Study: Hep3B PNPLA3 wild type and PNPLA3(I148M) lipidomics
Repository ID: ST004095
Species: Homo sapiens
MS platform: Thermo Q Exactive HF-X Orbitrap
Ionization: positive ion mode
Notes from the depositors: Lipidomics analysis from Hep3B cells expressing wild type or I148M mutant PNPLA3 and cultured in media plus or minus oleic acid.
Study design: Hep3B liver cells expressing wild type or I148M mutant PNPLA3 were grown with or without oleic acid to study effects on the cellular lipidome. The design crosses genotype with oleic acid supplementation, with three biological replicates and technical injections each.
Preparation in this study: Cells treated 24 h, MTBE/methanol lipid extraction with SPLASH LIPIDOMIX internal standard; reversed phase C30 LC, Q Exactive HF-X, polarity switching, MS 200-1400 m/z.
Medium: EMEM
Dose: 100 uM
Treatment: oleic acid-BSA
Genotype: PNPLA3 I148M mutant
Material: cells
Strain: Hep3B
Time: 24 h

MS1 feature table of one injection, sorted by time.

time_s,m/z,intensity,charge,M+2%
1289,1356.2366,2.1e6,-,-
1289,756.6646,1.6e6,-,-
1289,1355.2322,1.5e6,-,-
1289,1317.2179,1.3e6,1,-
1289,680.6359,1.1e6,-,-
1289,607.5650,6.4e5,-,-
1289,708.6083,5.4e5,-,-
1290,980.8637,6.8e6,1,-
1290,1291.2029,6.4e6,1,45
1290,666.6575,2.2e6,-,-
1290,1022.9094,1.4e6,1,-
1290,732.5500,9.3e5,-,-
1291,749.6201,5.8e6,1,-
1291,215.1793,1.5e6,-,-
1291,765.5930,1.4e6,1,-
1291,1407.2641,1.2e6,1,-
1291,800.6899,1.1e6,-,-
1291,979.8084,7.3e6,1,28
1291,1000.9220,4.5e6,1,-
1291,727.6377,3.3e6,1,-
1291,243.2106,2.8e6,-,-
1291,950.2603,2.8e6,-,-
1291,999.9079,2.8e6,-,-
1291,967.6136,2.8e6,-,-
1291,257.2261,2.1e6,-,-
1291,1925.7347,2.0e6,1,-
1291,968.6328,1.9e6,-,-
1291,951.2481,1.9e6,-,-
1291,273.2574,1.3e6,-,-
1291,313.1431,1.3e6,-,-
1291,229.1949,1.2e6,-,-
1291,247.2418,1.1e6,-,-
1292,214.3783,3.7e6,-,-
1292,1691.4668,2.5e6,-,-
1292,239.7149,2.3e6,-,-
1292,239.7225,2.1e6,-,-
1292,259.2418,1.5e6,-,-
1292,239.9659,1.5e6,-,-
1292,239.9730,1.4e6,-,-
1292,717.6132,1.2e6,-,-
1292,201.1636,1.1e6,-,-
1292,261.2575,8.9e5,-,-
1293,998.9041,2.0e6,-,-
1293,713.6549,1.1e6,-,-
1294,657.5927,3.1e6,-,-
1294,1879.6706,2.0e6,-,-
1294,1712.5276,1.9e6,-,-
1294,208.2978,1.1e6,-,-
1295,1497.3114,2.6e6,1,-
1295,702.6505,2.3e6,-,-
1295,233.4624,1.2e6,-,-
1295,701.5828,1.1e6,-,-
1295,233.4687,9.6e5,-,-
1296,953.7925,6.1e6,1,22
1296,975.9119,2.4e6,-,-
1296,967.8779,2.4e6,-,-
1296,1852.6531,1.8e6,1,-
1296,233.2115,1.6e6,-,-
1296,1634.4841,1.5e6,-,-
1296,915.8403,1.4e6,-,-
1296,233.2181,1.1e6,-,-
1296,205.4073,1.1e6,-,-
1296,584.4725,1.0e6,-,-
1297,665.5979,4.4e6,1,-
1297,925.5823,2.0e6,-,-
1297,683.6570,1.8e6,-,-
1297,1060.9267,1.4e6,-,-
1297,663.6392,1.2e6,-,-
1297,639.5812,1.0e6,-,-
1298,941.2451,3.2e6,-,-
1298,924.5927,3.1e6,-,-
1298,942.2613,2.1e6,-,-
1298,1826.6345,1.7e6,1,-
1298,226.9646,9.1e5,-,-
1298,202.5168,8.2e5,-,-
1298,565.5657,6.6e5,-,-
1299,927.7764,6.3e6,1,25
1299,703.6256,5.9e6,-,-
1299,898.9161,3.4e6,-,-
1299,914.8825,3.3e6,-,-
1299,899.9072,2.5e6,-,-
1299,915.9006,2.2e6,-,-
1299,1801.6207,2.1e6,1,-
1299,226.7076,1.3e6,-,-
1299,730.6594,1.2e6,-,-
1299,226.7142,1.2e6,-,-
1299,512.4156,9.3e5,-,-
1299,540.4467,8.7e5,-,-
1299,226.9586,8.7e5,-,-
1299,577.5187,6.5e6,1,-
1299,948.8893,5.4e6,1,23
1299,600.4673,9.6e5,-,-
1299,313.1430,9.5e5,-,-
1299,628.4999,7.9e5,-,-
1300,1022.9107,1.8e6,-,-
1300,1020.8956,1.3e6,-,-
1300,877.8043,1.3e6,-,-
1300,1000.9024,9.8e5,-,-
1301,1743.6307,7.7e6,1,82
1301,901.7616,5.0e6,1,-
1301,551.5025,2.8e6,-,-
1301,888.5239,1.8e6,-,-
1301,873.2392,1.8e6,-,-
1301,700.6065,1.5e6,-,-
1301,889.5412,1.2e6,-,-
1301,384.3255,1.2e6,-,-
1301,707.6059,1.1e6,-,-
1301,874.2285,1.1e6,-,-
1301,644.4939,9.4e5,-,-
1302,920.8625,7.0e6,1,-
1302,1538.4770,5.1e6,-,-
1302,1540.4843,3.2e6,-,-
1302,658.5953,1.5e6,-,-
1303,758.6804,5.5e6,1,27
1303,383.3669,4.5e6,1,-
1303,1331.2265,3.4e6,-,-
1303,680.6336,3.3e6,-,-
1303,663.6073,3.0e6,-,-
1303,1531.4325,2.7e6,-,-
1303,1353.2965,2.5e6,1,-
1303,391.2835,1.5e6,-,-
1304,723.5098,1.1e6,-,-
1305,1309.2491,7.8e6,1,43
1305,674.6707,2.9e6,-,-
1305,219.7606,2.2e6,-,-
1305,219.6493,1.4e6,-,-
1306,261.2575,5.4e6,1,-
1306,205.1949,4.4e6,-,-
1306,214.3757,3.9e6,-,-
1306,221.2262,2.7e6,-,-
1306,255.2104,2.5e6,-,-
1306,302.7909,1.6e6,-,-
1306,674.5920,1.4e6,-,-
1306,219.8722,1.4e6,-,-
1306,1028.9156,9.6e5,-,-
1307,219.2107,7.3e6,1,-
1307,313.2885,6.4e6,1,-
1307,201.1636,6.2e6,1,-
1307,217.1949,5.6e6,-,-
1307,367.2846,4.4e6,-,-
1307,651.6069,4.2e6,1,-
1307,245.2261,4.2e6,-,-
1307,299.2730,3.7e6,-,-
1307,219.0890,3.5e6,-,-
1307,235.2418,3.1e6,-,-
1307,285.2572,3.0e6,-,-
1307,327.3042,2.7e6,-,-
1307,386.3775,2.3e6,-,-
1307,207.2105,2.1e6,-,-
1307,737.6960,2.1e6,-,-
1307,301.2887,2.0e6,-,-
1307,329.8120,1.4e6,-,-
1307,372.4465,1.3e6,-,-
1307,368.2800,1.3e6,-,-
1307,329.8029,1.3e6,-,-
1307,218.8725,1.1e6,-,-
1307,218.9776,4.3e6,-,-
1307,218.8662,2.6e6,3,-
1307,271.2416,1.8e6,-,-
1307,219.0957,1.7e6,-,-
1307,231.2106,1.7e6,-,-
1307,760.6733,1.3e6,-,-
1307,330.0533,1.3e6,-,-
1307,246.2296,1.3e6,-,-
1307,241.1948,1.3e6,-,-
1307,330.0629,1.3e6,-,-
1308,371.4344,4.6e6,-,-
1308,724.6594,1.4e6,-,-
1308,249.2573,1.4e6,-,-
1308,726.6907,1.2e6,-,-
1309,1324.1771,4.2e6,1,-
1309,673.5885,3.0e6,-,-
1309,681.4835,7.6e5,-,-
1310,1062.9416,7.6e6,1,26
1310,663.4531,4.3e6,-,-
1310,700.6067,1.6e6,-,-
1310,996.8942,9.4e5,-,-
1310,970.8820,9.2e5,-,-
1311,1333.2504,3.7e6,1,-
1311,1397.2816,3.5e6,1,68
1311,1300.2613,3.1e6,1,-
1311,998.9095,1.6e6,-,-
1311,890.8525,1.1e6,1,-
1312,482.4050,1.1e6,-,-
1313,419.3153,4.0e6,-,-
1313,1931.8190,4.0e6,1,-
1313,864.8379,2.3e6,1,-
1313,1272.1539,2.2e6,1,-
1313,664.4564,2.1e6,1,-
1313,1896.7575,2.1e6,1,100
1313,210.3059,2.0e6,-,-
1313,301.2886,1.9e6,1,-
1313,993.9348,1.8e6,-,-
1313,391.2836,1.7e6,-,-
1313,1291.2119,1.5e6,1,-
1313,210.4174,1.4e6,-,-
1313,210.1945,1.4e6,-,-
1313,1424.3013,1.3e6,-,-
1313,1290.2083,1.1e6,-,-
1313,1005.8567,1.0e6,-,-
1313,540.4471,9.8e5,-,-
1313,591.5698,9.5e5,-,-
1313,210.3119,9.2e5,-,-
1313,394.3526,7.7e5,-,-
1314,751.6358,7.9e6,1,16
1314,1036.9251,6.8e6,1,-
1314,729.6562,5.0e6,1,-
1314,1034.9108,4.8e6,1,-
1314,1995.8486,2.1e6,1,-
1314,767.6098,1.9e6,1,-
1314,680.4799,1.9e6,-,-
1314,740.7504,7.2e5,-,-
1314,672.5254,7.0e5,-,-
1314,369.4756,6.8e5,-,-
1314,686.6546,6.4e5,-,-
1315,1008.8957,4.7e6,1,-
1315,1377.2238,1.4e6,1,-
1315,1024.9259,9.8e5,-,-
1315,628.4992,7.8e5,-,-
1315,665.6257,6.2e5,-,-
1315,752.6790,5.7e5,-,-
1315,1715.5586,5.2e6,1,65
1315,1411.2954,3.0e6,1,71
1315,631.5658,1.3e6,-,-
1315,1613.5074,1.2e6,-,-
1315,1026.9396,1.2e6,-,-
1315,719.6490,1.2e6,-,-
1315,703.6542,1.0e6,-,-
1315,512.4156,1.0e6,-,-
1315,688.5197,8.7e5,-,-
1315,246.9809,7.5e5,-,-
1315,399.2503,6.2e5,-,-
1315,681.5945,5.6e5,-,-
1316,1042.9354,7.2e6,1,27
1316,603.5338,5.6e6,1,-
1316,1955.7875,5.5e6,1,91
1316,1007.8397,5.3e6,1,32
1316,657.5927,3.0e6,1,58
1316,1028.9605,2.5e6,1,-
1316,1689.5422,2.4e6,-,-
1316,996.0403,2.3e6,-,-
1316,977.9054,2.2e6,-,-
1316,978.8956,1.8e6,-,-
1316,997.0578,1.6e6,-,-
1316,246.7227,1.3e6,-,-
1316,838.8208,1.1e6,-,-
1316,969.8874,1.1e6,-,-
1316,246.7303,1.0e6,-,-
1316,746.5618,1.0e6,-,-
1316,760.5835,9.7e5,-,-
1316,246.9737,9.0e5,-,-
1316,713.6549,8.3e5,-,-
1316,714.6569,6.6e5,-,-
1317,1929.7724,5.1e6,1,-
1317,683.6083,4.5e6,1,-
1317,578.5225,2.4e6,-,-
1317,605.5487,1.6e6,-,-
1317,952.2431,1.4e6,1,-
1317,282.2790,1.2e6,-,-
1317,970.6788,1.1e6,-,-
1317,384.3255,1.1e6,-,-
1317,1281.2176,1.0e6,1,-
1317,600.4680,1.0e6,-,-
1317,930.8492,9.6e5,-,-
1317,1385.2816,8.4e5,-,-
1317,637.6238,7.3e5,-,-
1317,240.2259,7.3e5,-,-
1318,1016.9203,6.0e6,1,26
1318,577.5183,3.7e6,-,-
1318,1903.7581,3.3e6,1,74
1318,397.3829,8.5e5,-,-
1318,290.2688,6.9e5,-,-
1318,240.4702,6.7e5,-,-
1319,1310.2535,5.7e6,1,-
1319,1335.2654,4.1e6,1,46
1319,371.3684,3.8e6,1,-
1319,981.8234,3.7e6,1,-
1319,670.6508,1.9e6,-,-
1319,1599.4962,1.4e6,1,47
1319,1626.5150,1.2e6,-,-
1319,1959.8482,8.2e5,1,-
1319,371.3151,6.1e5,-,-
1319,653.6236,5.4e5,-,-
1320,1321.2495,7.4e6,1,63
1320,1295.2336,4.1e6,1,55
1320,633.5813,1.5e6,1,-
1320,1974.8684,1.4e6,1,-
1320,1948.8544,1.4e6,-,-
1320,1877.7424,1.2e6,1,91
1320,551.5030,1.1e6,-,-
1320,1279.2095,5.4e5,-,-
1320,880.8293,5.1e5,-,-
1321,661.6123,5.2e6,1,9
1321,1347.2656,4.8e6,1,58
1321,1425.3112,1.5e6,1,41
1321,960.9859,1.5e6,-,-
1321,717.6127,9.6e5,-,-
1321,229.1947,8.3e5,-,-
1321,957.8139,7.8e5,-,-
1321,850.7848,7.4e5,1,-
1321,743.6777,6.9e5,-,-
1321,674.6189,6.4e5,-,-
1321,708.6643,5.4e5,-,-
1321,384.3470,5.3e5,-,-
1322,723.6011,5.4e6,-,-
1322,1437.3115,5.0e6,1,56
1322,667.6131,4.0e6,1,-
1322,777.6516,3.7e6,1,-
1322,371.3569,3.5e6,-,-
1322,1527.3589,3.3e6,1,69
1322,1715.5591,1.9e6,1,-
1322,666.6015,1.9e6,-,-
1322,537.5352,1.1e6,-,-
1322,584.4731,1.1e6,-,-
1322,793.6244,1.1e6,-,-
1322,755.6698,9.9e5,-,-
1322,438.3789,9.6e5,-,-
1322,639.5818,9.3e5,-,-
1322,828.7224,9.1e5,-,-
1322,1033.9647,8.0e5,-,-
1322,1041.9372,7.1e5,-,-
1322,989.8630,7.0e5,-,-
1322,203.1793,6.6e5,-,-
1322,615.4871,6.1e5,-,-
1323,1690.5464,1.9e6,1,-
1323,666.6582,1.9e6,-,-
1323,658.5098,1.5e6,-,-
1323,383.3305,7.7e5,-,-
1323,1027.9119,6.9e5,-,-
1323,943.2908,6.7e5,-,-
1323,228.1956,5.6e5,-,-
1323,727.6684,5.5e5,-,-
1323,1079.9436,5.5e5,-,-
1323,606.5530,5.1e5,-,-
1323,939.8348,7.4e6,1,27
1323,990.9057,3.4e6,1,40
1323,955.8084,2.2e6,1,-
1323,1553.3740,1.3e6,-,-
1323,352.2456,1.0e6,-,-
1323,1851.7244,9.1e5,1,74
1323,875.7890,6.9e5,-,-
1323,1006.8600,6.8e5,-,-
1323,246.2426,5.7e5,-,-
1324,1064.9573,4.6e6,1,30
1324,734.6799,2.2e6,1,-
1324,760.6958,1.4e6,1,-
1324,803.6672,1.0e6,1,-
1324,916.8693,6.5e5,1,-
1324,708.6087,5.6e5,-,-
1325,1038.9410,4.1e6,1,-
1325,635.5969,2.9e6,1,-
1325,607.5657,2.1e6,1,-
1325,579.5350,1.7e6,1,-
1325,1825.7119,8.3e5,1,74
1325,878.8543,5.7e5,1,-
1326,913.8190,6.0e6,1,27
1326,965.9034,1.7e6,1,-
1326,929.7915,1.6e6,1,-
1326,1050.9431,6.9e5,1,-
1326,1283.2318,6.3e5,-,-
1326,549.4866,6.1e5,-,-
1326,575.5029,5.2e5,-,-
1327,876.8008,1.9e6,-,-
1327,1024.9260,1.3e6,1,-
1327,748.6968,1.2e6,1,-
1327,1027.9392,9.7e5,-,-
1327,1056.9521,6.4e5,1,-
1327,1022.9126,6.4e5,-,-
1327,890.8543,5.3e5,-,-
1328,1295.2344,3.0e6,1,49
1328,1005.8829,1.7e6,1,-
1328,656.6334,9.6e5,-,-
1328,452.3944,7.4e5,-,-
1328,786.6007,7.1e5,-,-
1329,979.8656,2.1e6,1,21
1329,565.5665,9.3e5,-,-
1329,468.3892,6.6e5,-,-
1330,1361.2805,1.5e6,1,50
1330,1026.9400,9.7e5,-,-
1330,1030.9368,9.0e5,1,33
1330,944.9001,7.7e5,1,-
1331,953.8504,9.2e5,1,-
1332,1090.9735,2.4e6,1,31
1333,950.9017,3.5e6,-,-
1333,969.9003,1.3e6,1,-
1333,998.9113,8.0e5,1,-
1333,1028.9140,5.6e5,-,-
1333,786.7110,5.5e5,-,-
1334,918.8843,4.3e6,1,17
1334,1380.2441,4.0e6,1,56
1334,752.6907,1.6e6,1,-
1334,1005.8576,9.4e5,-,-
1334,214.3737,8.2e5,-,-
1334,204.0979,6.9e5,-,-
1335,1047.9824,7.4e6,1,34
1335,1358.2709,4.0e6,1,60
1335,746.6582,3.9e6,-,-
1335,215.1793,2.4e6,1,-
1335,233.2261,1.6e6,-,-
1335,203.1793,1.6e6,-,-
